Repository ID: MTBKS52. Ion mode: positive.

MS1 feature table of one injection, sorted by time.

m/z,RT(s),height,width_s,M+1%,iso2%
102.010,170,5.1e0,6,-,-
155.008,170,2.4e1,6,-,-
142.960,170,8.1e0,6,-,-
102.092,171,1.5e1,5,-,-
159.969,171,9.1e0,4,-,-
131.982,171,4.1e0,6,-,-
233.156,172,3.5e1,3,-,-
132.107,172,1.4e1,3,-,-
156.969,172,8.1e0,4,-,-
110.020,173,6.1e0,7,-,-
130.970,174,2.7e1,8,-,-
130.967,175,3.3e1,15,-,-
102.097,175,1.8e1,5,-,-
360.217,175,8.2e0,3,-,-
112.028,175,4.5e0,5,-,-
110.024,175,9.9e0,4,-,-
149.962,175,4.3e0,5,-,-
342.223,176,2.8e1,4,-,-
137.976,176,5.1e0,2,-,-
139.028,176,4.1e0,9,-,-
111.024,177,1.9e1,3,-,-
128.955,177,3.2e1,11,-,-
332.220,177,8.1e0,5,-,-
168.072,177,6.1e0,4,-,-
202.957,178,5.1e0,6,-,-
143.960,179,6.1e0,6,-,-
145.069,179,3.4e0,4,-,-
158.009,180,9.5e0,6,-,-
201.013,180,1.4e1,9,-,-
111.984,182,9.1e0,4,-,-
139.973,182,4.1e0,4,-,-
502.134,183,2.7e1,3,-,-
115.971,183,8.1e0,6,-,-
297.096,183,4.1e0,5,-,-
112.021,184,5.1e0,5,-,-
171.996,185,5.1e0,5,-,-
158.004,185,1.2e1,3,-,-
159.971,186,7.1e0,4,-,-
149.953,186,5.1e0,5,-,-
171.150,186,4.2e0,5,-,-
137.990,186,4.1e0,5,-,-
139.989,187,8.4e0,3,-,-
130.972,189,3.2e1,11,-,-
186.959,189,2.9e1,5,-,-
139.027,189,6.7e0,5,-,-
155.000,189,2.7e1,7,-,-
145.937,189,1.1e1,4,-,-
169.984,190,1.1e1,5,-,-
158.013,190,9.5e0,6,-,-
202.014,190,4.1e0,4,-,-
159.098,192,1.2e1,3,-,-
146.064,192,2.2e1,3,-,-
182.989,193,1.4e1,3,-,-
165.056,193,8.1e0,3,-,-
169.978,194,5.1e0,4,-,-
407.131,194,4.1e0,3,-,-
100.513,195,7.1e0,7,-,-
112.958,195,8.1e0,7,-,-
727.206,196,1.0e1,2,-,-
154.999,197,1.9e1,4,-,-
112.014,198,5.2e0,6,-,-
111.024,198,2.5e1,9,-,-
338.095,199,1.4e1,3,-,-
130.969,200,2.7e1,9,-,-
143.964,200,8.2e0,3,-,-
265.158,200,2.7e1,3,-,-
114.973,203,1.0e1,4,-,-
110.024,203,9.3e0,3,-,-
111.981,204,1.1e1,3,-,-
389.228,204,8.1e0,3,-,-
117.937,205,5.1e0,6,-,-
147.049,205,3.5e1,4,-,-
142.962,205,6.1e0,4,-,-
155.006,207,2.6e1,6,-,-
171.143,207,5.0e0,3,-,-
433.068,208,8.1e0,4,-,-
115.969,208,6.1e0,4,-,-
139.030,208,5.1e0,5,-,-
111.024,210,2.0e1,10,-,-
117.945,210,4.1e0,5,-,-
159.979,211,8.1e0,5,-,-
117.096,213,1.4e1,3,-,-
111.021,214,2.5e1,2,-,-
127.080,214,8.0e0,3,-,-
128.954,216,3.7e1,16,-,-
693.087,216,2.2e1,5,-,-
563.138,216,3.9e1,3,-,-
680.065,216,1.6e1,2,-,-
565.145,216,1.0e1,4,-,-
327.208,216,9.1e0,4,-,-
579.127,217,3.7e1,3,-,-
155.001,217,2.1e1,4,-,-
102.013,217,7.7e0,3,-,-
142.967,218,1.0e1,5,-,-
130.162,218,1.3e1,3,-,-
115.966,218,1.2e1,10,-,-
468.038,219,5.3e0,4,-,-
100.508,220,4.1e0,4,-,-
258.899,220,4.1e0,5,-,-
130.971,221,3.1e1,27,-,-
